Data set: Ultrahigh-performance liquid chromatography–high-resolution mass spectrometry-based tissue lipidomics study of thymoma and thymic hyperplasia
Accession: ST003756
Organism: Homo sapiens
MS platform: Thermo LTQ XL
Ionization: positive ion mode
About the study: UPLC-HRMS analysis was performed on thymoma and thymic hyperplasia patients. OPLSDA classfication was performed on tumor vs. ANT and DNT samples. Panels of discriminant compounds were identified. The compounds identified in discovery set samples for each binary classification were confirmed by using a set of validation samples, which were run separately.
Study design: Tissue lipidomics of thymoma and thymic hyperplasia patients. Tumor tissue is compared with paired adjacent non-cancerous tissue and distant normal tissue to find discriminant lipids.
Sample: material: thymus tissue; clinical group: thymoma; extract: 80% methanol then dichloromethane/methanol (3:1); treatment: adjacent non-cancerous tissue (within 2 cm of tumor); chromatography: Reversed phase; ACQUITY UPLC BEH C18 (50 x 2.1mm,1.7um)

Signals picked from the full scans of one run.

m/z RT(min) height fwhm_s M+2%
909.255 11.11 1.4e3 17 -
355.038 11.11 1.3e3 28 -
142.049 11.11 1.3e3 25 -
196.833 11.11 1.1e3 25 -
242.174 11.13 1.4e3 22 -
230.174 11.13 1.4e3 18 -
398.985 11.13 1.2e3 15 -
659.626 11.13 1.2e3 30 -
383.398 11.13 1.1e3 19 -
759.219 11.15 1.7e3 19 -
636.397 11.15 1.6e3 8 -
228.990 11.15 1.2e3 13 -
424.361 11.15 1.2e3 19 -
196.672 11.15 1.2e3 14 -
833.248 11.15 1.2e3 6 -
196.752 11.17 5.3e3 15 -
640.621 11.17 2.7e3 56 -
965.876 11.17 1.7e3 8 -
618.161 11.17 1.6e3 7 -
302.232 11.17 1.5e3 13 -
476.304 11.17 1.4e3 14 -
546.397 11.19 2.0e3 37 -
156.149 11.19 1.5e3 11 -
391.273 11.19 1.3e3 11 -
146.117 11.21 2.3e3 6 -
157.169 11.22 1.4e3 26 -
131.162 11.22 1.4e3 9 -
738.621 11.22 1.2e3 8 -
124.075 11.22 1.1e3 25 -
198.639 11.24 3.4e3 49 -
200.127 11.24 1.5e3 41 -
302.268 11.24 1.2e3 15 -
531.063 11.24 1.1e3 8 -
388.252 11.26 1.4e3 32 -
126.110 11.26 1.2e3 9 -
189.101 11.26 1.2e3 13 -
177.102 11.28 1.9e3 20 -
147.055 11.30 2.0e3 41 -
162.148 11.30 1.6e3 16 -
129.065 11.30 1.4e3 7 -
325.064 11.30 1.4e3 36 -
141.065 11.30 1.4e3 58 -
375.365 11.30 1.2e3 28 -
618.180 11.32 1.8e3 15 -
362.325 11.32 1.5e3 19 -
258.206 11.32 1.3e3 10 -
101.070 11.32 1.1e3 31 -
196.757 11.34 5.0e3 8 -
413.264 11.34 2.1e3 133 -
209.023 11.34 1.7e3 41 -
759.218 11.36 1.8e3 32 -
634.622 11.36 1.5e3 69 -
145.108 11.36 1.4e3 11 -
306.242 11.36 1.3e3 10 -
198.649 11.36 1.3e3 13 -
258.169 11.36 1.1e3 8 -
228.989 11.38 1.2e3 8 -
127.049 11.38 1.2e3 9 -
296.258 11.38 1.2e3 8 -
494.967 11.40 1.4e3 24 -
274.237 11.40 1.3e3 45 -
340.924 11.40 1.3e3 28 -
259.965 11.40 1.3e3 11 -
198.645 11.42 3.0e3 8 -
965.907 11.42 2.1e3 15 -
132.065 11.42 1.9e3 23 -
185.172 11.42 1.4e3 18 -
736.539 11.42 1.4e3 8 -
389.396 11.42 1.4e3 5 -
241.480 11.42 1.3e3 17 -
134.080 11.43 1.9e3 16 -
380.335 11.43 1.5e3 24 -
155.117 11.43 1.4e3 21 -
760.218 11.43 1.4e3 18 -
284.170 11.43 1.3e3 11 -
246.169 11.43 1.1e3 8 -
196.754 11.45 5.3e3 23 -
129.065 11.45 1.7e3 22 -
597.598 11.47 5.6e3 44 -
158.081 11.47 3.9e3 23 -
398.986 11.47 1.5e3 28 -
518.912 11.47 1.4e3 71 -
204.123 11.47 1.4e3 9 -
240.144 11.47 1.2e3 19 -
281.117 11.47 1.2e3 49 -
1142.261 11.47 1.2e3 29 -
224.956 11.49 1.8e3 94 -
198.123 11.49 1.6e3 28 -
102.054 11.49 1.5e3 14 -
569.567 11.49 1.3e3 37 -
181.133 11.49 1.2e3 11 -
102.132 11.49 1.2e3 7 -
196.125 11.49 1.1e3 9 -
132.112 11.51 2.0e3 37 -
344.227 11.51 1.6e3 17 -
131.162 11.51 1.6e3 30 -
185.164 11.51 1.5e3 9 -
169.097 11.53 1.9e3 58 -
654.565 11.53 1.5e3 8 -
184.132 11.53 1.4e3 11 -
465.374 11.53 1.4e3 10 -
408.366 11.53 1.3e3 22 -
196.748 11.55 5.0e3 6 -
429.290 11.55 2.1e3 15 -
293.961 11.55 1.7e3 79 -
965.895 11.55 1.6e3 15 -
112.094 11.55 1.4e3 27 -
104.125 11.55 1.2e3 17 -
432.279 11.55 1.2e3 21 -
128.106 11.57 1.9e3 13 -
198.633 11.57 1.3e3 10 -
350.325 11.57 1.2e3 21 -
158.165 11.59 1.2e3 11 -
215.163 11.59 1.1e3 8 -
151.086 11.61 1.4e3 25 -
202.107 11.61 1.2e3 15 -
983.275 11.61 1.1e3 14 -
909.255 11.61 1.1e3 7 -
145.167 11.61 1.1e3 19 -
136.075 11.63 1.4e3 24 -
299.305 11.63 1.2e3 17 -
383.398 11.63 1.1e3 11 -
286.201 11.63 1.1e3 20 -
177.036 11.65 1.4e3 13 -
174.163 11.65 1.3e3 8 -
196.829 11.65 1.3e3 25 -
139.086 11.66 1.8e3 96 -
288.216 11.66 1.6e3 17 -
171.112 11.66 1.5e3 14 -
982.273 11.66 1.4e3 39 -
147.055 11.66 1.4e3 8 -
634.449 11.66 1.4e3 15 -
340.924 11.66 1.3e3 22 -
126.110 11.66 1.3e3 17 -
312.929 11.66 1.2e3 9 -
471.421 11.66 1.2e3 14 -
228.990 11.66 1.2e3 21 -
598.601 11.66 1.1e3 26 -
156.101 11.68 1.9e3 13 -
389.396 11.68 1.5e3 31 -
414.320 11.68 1.4e3 13 -
126.091 11.68 1.2e3 29 -
319.303 11.68 1.1e3 9 -
122.080 11.70 1.7e3 5 -
167.081 11.70 1.7e3 38 -
238.050 11.70 1.5e3 53 -
143.117 11.70 1.2e3 16 -
153.102 11.70 1.2e3 43 -
205.074 11.72 1.7e3 46 -
182.103 11.72 1.3e3 23 -
450.942 11.72 1.2e3 8 -
241.476 11.72 1.1e3 8 -
301.140 11.74 1.3e3 72 -
465.374 11.76 1.3e3 18 -
155.081 11.76 1.2e3 22 -
154.072 11.76 1.2e3 19 -
144.981 11.78 2.4e3 109 -
736.541 11.78 1.4e3 19 -
214.143 11.78 1.1e3 9 -
698.590 11.78 1.0e3 24 -
198.645 11.80 3.7e3 25 -
794.570 11.80 2.4e3 29 -
242.174 11.80 1.5e3 37 -
128.106 11.80 1.4e3 11 -
356.278 11.80 1.1e3 14 -
380.336 11.80 1.1e3 20 -
284.170 11.80 1.1e3 8 -
344.227 11.82 2.0e3 23 -
352.232 11.82 1.8e3 55 -
159.149 11.82 1.8e3 9 -
618.195 11.82 1.6e3 8 -
114.110 11.82 1.5e3 53 -
298.346 11.82 1.4e3 23 -
189.102 11.82 1.3e3 25 -
834.243 11.82 1.3e3 21 -
196.669 11.82 1.2e3 39 -
362.325 11.82 1.1e3 14 -
686.198 11.82 1.1e3 11 -
196.749 11.84 5.4e3 25 -
215.164 11.84 1.4e3 24 -
384.336 11.84 1.4e3 27 -
104.125 11.84 1.3e3 9 -
306.242 11.84 1.3e3 13 -
362.150 11.86 2.6e3 8 -
965.939 11.86 1.5e3 8 -
254.159 11.86 1.2e3 19 -
156.149 11.86 1.2e3 14 -
391.272 11.86 1.1e3 18 -
196.750 11.89 4.8e3 10 -
398.986 11.89 1.9e3 22 -
116.126 11.89 1.9e3 64 -
122.080 11.89 1.8e3 10 -
102.132 11.89 1.4e3 10 -
177.102 11.89 1.4e3 39 -
141.102 11.89 1.3e3 22 -
310.987 11.89 1.3e3 31 -
204.122 11.89 1.3e3 18 -
156.138 11.91 1.8e3 27 -
284.294 11.91 1.8e3 19 -
132.065 11.91 1.4e3 25 -
503.317 11.91 1.4e3 14 -
429.311 11.93 2.2e3 18 -
546.397 11.93 1.7e3 18 -
159.112 11.93 1.7e3 92 -
155.081 11.93 1.3e3 51 -
429.412 11.93 1.3e3 13 -
141.065 11.93 1.3e3 17 -
724.605 11.93 1.1e3 8 -
257.174 11.95 1.4e3 57 -
286.201 11.95 1.3e3 6 -
145.096 11.95 1.3e3 6 -
403.396 11.95 1.2e3 11 -
241.488 11.95 1.2e3 15 -
101.070 11.95 1.1e3 8 -
450.941 11.95 1.1e3 8 -
185.164 11.95 1.1e3 22 -
142.049 11.97 1.8e3 23 -
532.351 11.97 1.6e3 21 -
494.968 11.97 1.4e3 27 -
414.319 11.97 1.4e3 15 -
156.101 11.97 1.1e3 13 -
246.242 11.99 4.1e3 21 -
198.649 11.99 2.1e3 7 -
137.070 11.99 2.1e3 74 -
634.450 11.99 1.7e3 19 -
305.302 11.99 1.3e3 51 -
1142.274 11.99 1.1e3 8 -
165.102 11.99 1.1e3 10 -
834.237 12.01 1.8e3 45 -
965.954 12.01 1.7e3 7 -
130.049 12.01 1.7e3 53 -
267.065 12.01 1.5e3 145 -
198.123 12.01 1.5e3 59 -
302.232 12.01 1.3e3 48 -
200.127 12.01 1.3e3 19 -
185.091 12.01 1.2e3 11 -
140.081 12.01 1.1e3 9 -
202.143 12.03 1.7e3 71 -
909.255 12.03 1.6e3 25 -
170.081 12.03 1.4e3 7 -
458.345 12.03 1.4e3 95 -
228.989 12.03 1.2e3 8 -
126.090 12.05 1.7e3 30 -
131.081 12.05 1.2e3 10 -
393.289 12.07 1.9e3 84 -
204.122 12.07 1.4e3 32 -
133.133 12.07 1.3e3 8 -
712.605 12.07 1.2e3 21 -
102.054 12.07 1.1e3 18 -
314.341 12.07 1.1e3 11 -
198.640 12.08 3.1e3 39 -
126.065 12.08 1.7e3 93 -
185.172 12.08 1.1e3 17 -
196.752 12.10 4.8e3 8 -
184.985 12.10 1.8e3 51 -
190.107 12.10 1.3e3 11 -
120.055 12.10 1.2e3 34 -
137.107 12.10 1.2e3 8 -
157.096 12.10 1.1e3 16 -
794.558 12.12 2.8e3 32 -
209.096 12.12 1.9e3 24 -
965.978 12.12 1.8e3 9 -
638.568 12.12 1.3e3 51 -
983.274 12.12 1.3e3 13 -
209.153 12.12 1.3e3 11 -
101.107 12.12 1.1e3 17 -
251.959 12.12 1.1e3 16 -
232.190 12.14 2.5e3 61 -
429.326 12.14 2.1e3 9 -
101.070 12.14 1.3e3 19 -
524.453 12.14 1.2e3 6 -
398.230 12.16 1.1e3 28 -
208.133 12.18 2.2e3 39 -
198.648 12.18 2.1e3 21 -
629.552 12.18 1.7e3 40 -
178.158 12.18 1.7e3 73 -
325.064 12.18 1.6e3 26 -
105.069 12.18 1.4e3 17 -
242.175 12.18 1.3e3 22 -
214.179 12.18 1.3e3 11 -
292.284 12.18 1.2e3 8 -
166.122 12.18 1.1e3 24 -
315.424 12.18 1.1e3 9 -
198.645 12.20 3.2e3 18 -
685.200 12.20 1.8e3 15 -
546.397 12.20 1.5e3 17 -
132.138 12.20 1.4e3 9 -
284.170 12.20 1.3e3 10 -
196.749 12.22 5.3e3 6 -
273.253 12.22 2.4e3 41 -
310.987 12.22 1.3e3 8 -
780.632 12.22 1.2e3 19 -
569.568 12.22 1.2e3 11 -
196.829 12.22 1.2e3 9 -
383.398 12.22 1.1e3 22 -
293.961 12.24 1.9e3 13 -
306.242 12.24 1.5e3 17 -
134.080 12.24 1.4e3 37 -
299.305 12.24 1.2e3 8 -
296.258 12.24 1.2e3 24 -
636.553 12.24 1.1e3 15 -
241.498 12.26 1.5e3 21 -
167.117 12.26 1.4e3 8 -
384.950 12.26 1.3e3 14 -
127.049 12.26 1.3e3 26 -
115.086 12.27 4.2e3 8 -
908.254 12.27 2.8e3 61 -
312.930 12.27 1.8e3 45 -
162.148 12.27 1.6e3 32 -
362.325 12.27 1.2e3 24 -
128.106 12.29 2.3e3 50 -
654.564 12.29 1.7e3 56 -
259.965 12.29 1.6e3 19 -
156.138 12.29 1.6e3 39 -
981.271 12.31 2.0e3 15 -
624.233 12.31 1.9e3 49 -
153.065 12.31 1.3e3 10 -
429.323 12.33 2.4e3 7 -
272.258 12.33 1.7e3 13 -
618.223 12.33 1.7e3 5 -
182.117 12.33 1.4e3 46 -
592.370 12.33 1.2e3 21 -
598.574 12.35 5.8e3 70 -
198.637 12.35 2.3e3 39 -
287.073 12.35 1.8e3 22 -
280.096 12.35 1.8e3 84 -
590.424 12.35 1.8e3 110 -
114.110 12.35 1.6e3 55 -
340.924 12.35 1.3e3 25 -
120.055 12.35 1.3e3 21 -
240.144 12.39 1.8e3 10 -
614.596 12.39 1.6e3 72 -
352.232 12.39 1.4e3 29 -
101.107 12.39 1.4e3 22 -
599.578 12.41 3.0e3 39 -
127.122 12.41 2.1e3 9 -
215.164 12.41 1.8e3 18 -
230.174 12.41 1.6e3 37 -
136.075 12.41 1.1e3 24 -
147.055 12.43 1.6e3 13 -
503.318 12.43 1.6e3 34 -
301.140 12.43 1.4e3 39 -
355.038 12.44 1.9e3 30 -
909.255 12.44 1.8e3 80 -
388.252 12.44 1.8e3 85 -
151.086 12.44 1.6e3 16 -
434.910 12.44 1.4e3 17 -
209.023 12.44 1.4e3 8 -
551.628 12.44 1.4e3 13 -
237.095 12.44 1.4e3 6 -
270.206 12.44 1.2e3 21 -
162.076 12.44 1.1e3 11 -
678.475 12.44 1.1e3 13 -
982.274 12.46 2.5e3 39 -
760.218 12.46 1.4e3 33 -
177.102 12.46 1.3e3 29 -
380.335 12.46 1.3e3 41 -
127.050 12.46 1.2e3 10 -
140.070 12.46 1.2e3 8 -
196.747 12.48 5.2e3 10 -
125.985 12.48 4.5e3 40 -
794.568 12.48 2.1e3 8 -
644.635 12.48 1.8e3 72 -
189.102 12.48 1.3e3 8 -
190.107 12.48 1.2e3 8 -
196.667 12.48 1.2e3 13 -
425.360 12.48 1.2e3 14 -
181.101 12.48 1.1e3 22 -
131.162 12.50 1.7e3 43 -
153.102 12.50 1.5e3 32 -
122.059 12.50 1.1e3 10 -
182.103 12.52 1.5e3 13 -
294.206 12.52 1.4e3 97 -
634.450 12.52 1.4e3 14 -
185.091 12.52 1.2e3 17 -
569.568 12.52 1.2e3 9 -
210.133 12.52 1.2e3 15 -
320.315 12.52 1.1e3 8 -
157.133 12.54 2.4e3 11 -
414.319 12.54 1.5e3 47 -
102.125 12.58 6.5e3 14 -
205.074 12.58 2.1e3 56 -
685.201 12.58 1.4e3 19 -
476.304 12.58 1.2e3 22 -
643.632 12.60 3.0e3 65 -
160.133 12.60 2.2e3 8 -
104.125 12.60 1.5e3 42 -
139.086 12.62 1.7e3 73 -
780.631 12.62 1.4e3 7 -
211.143 12.62 1.2e3 18 -
217.191 12.62 1.1e3 7 -
196.746 12.64 4.7e3 8 -
144.138 12.64 2.4e3 9 -
429.347 12.64 2.1e3 10 -
241.509 12.64 1.5e3 10 -
794.574 12.65 1.8e3 7 -
256.180 12.65 1.7e3 46 -
966.026 12.65 1.6e3 10 -
398.231 12.65 1.3e3 33 -
566.547 12.65 1.1e3 14 -
